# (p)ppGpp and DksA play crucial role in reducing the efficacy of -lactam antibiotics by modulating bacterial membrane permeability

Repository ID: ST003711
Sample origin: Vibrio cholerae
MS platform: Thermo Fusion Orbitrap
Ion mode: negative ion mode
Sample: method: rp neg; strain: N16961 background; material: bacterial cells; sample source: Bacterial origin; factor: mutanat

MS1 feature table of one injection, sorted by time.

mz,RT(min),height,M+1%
322.977,8.94,2.8e4,-
469.913,8.94,2.7e4,-
220.984,8.94,1.8e4,-
229.009,8.94,1.5e4,-
389.025,8.94,1.2e4,-
297.017,8.94,1.2e4,-
383.051,8.94,1.1e4,-
402.985,8.94,1.1e4,-
277.011,8.94,9.9e3,-
415.021,8.97,2.6e4,-
481.012,8.97,2.2e4,-
254.986,8.97,1.9e4,-
417.156,8.97,1.9e4,-
424.011,8.97,1.4e4,-
436.877,8.97,1.3e4,-
228.903,8.97,1.2e4,-
301.008,8.97,1.2e4,-
376.904,8.97,1.1e4,-
477.038,8.97,9.7e3,-
274.992,9.00,3.1e4,-
344.996,9.00,3.1e4,-
166.051,9.00,2.9e4,-
323.909,9.00,2.8e4,-
371.015,9.00,2.8e4,-
286.992,9.00,2.5e4,-
255.922,9.00,2.0e4,-
270.981,9.00,1.6e4,-
359.993,9.00,1.3e4,-
527.872,9.00,1.2e4,-
519.010,9.00,1.2e4,-
275.012,9.00,1.0e4,-
283.001,9.03,3.1e4,-
343.019,9.03,2.6e4,-
391.897,9.03,2.2e4,-
316.987,9.03,1.8e4,-
366.984,9.03,1.8e4,-
232.915,9.03,1.6e4,-
413.042,9.03,1.1e4,-
381.035,9.03,1.0e4,-
384.862,9.03,8.5e3,-
266.986,9.03,8.1e3,-
272.997,9.06,3.4e4,-
335.014,9.06,3.1e4,-
401.042,9.06,2.1e4,-
221.082,9.06,1.9e4,-
537.901,9.06,1.7e4,-
92.928,9.06,1.5e4,-
349.029,9.06,1.4e4,-
236.979,9.06,1.4e4,-
170.871,9.06,1.3e4,-
162.999,9.06,1.2e4,-
487.004,9.06,1.1e4,-
249.964,9.06,1.1e4,-
230.989,9.06,9.5e3,-
329.023,9.06,9.4e3,-
551.016,9.06,9.0e3,-
287.012,9.09,3.2e4,-
312.990,9.09,3.0e4,-
319.019,9.09,2.4e4,-
318.998,9.09,1.8e4,-
430.928,9.09,1.7e4,-
321.014,9.09,1.6e4,-
311.944,9.09,1.4e4,-
415.057,9.09,1.2e4,-
374.907,9.12,3.3e4,-
258.981,9.12,2.8e4,-
367.020,9.12,2.8e4,-
162.982,9.12,2.4e4,-
404.981,9.12,2.4e4,-
342.984,9.12,2.1e4,-
292.983,9.12,1.8e4,-
427.021,9.12,1.4e4,-
387.010,9.12,1.3e4,-
507.028,9.12,1.2e4,-
559.041,9.12,1.1e4,-
461.043,9.12,8.9e3,-
406.996,9.14,3.3e4,-
315.007,9.14,2.7e4,-
307.019,9.14,2.5e4,-
339.005,9.14,2.4e4,-
433.048,9.14,2.1e4,-
174.002,9.14,1.9e4,-
299.012,9.14,1.8e4,-
510.882,9.14,1.7e4,-
293.003,9.14,1.6e4,-
339.025,9.14,1.5e4,-
375.026,9.14,1.4e4,-
325.907,9.14,1.1e4,-
436.987,9.17,3.3e4,-
463.002,9.17,2.7e4,-
447.027,9.17,2.6e4,-
421.011,9.17,2.6e4,-
313.011,9.17,1.5e4,-
527.035,9.17,1.1e4,-
468.993,9.20,3.5e4,-
365.004,9.20,3.0e4,-
393.016,9.20,2.9e4,-
442.894,9.20,2.6e4,-
483.045,9.20,2.4e4,-
431.032,9.20,2.1e4,-
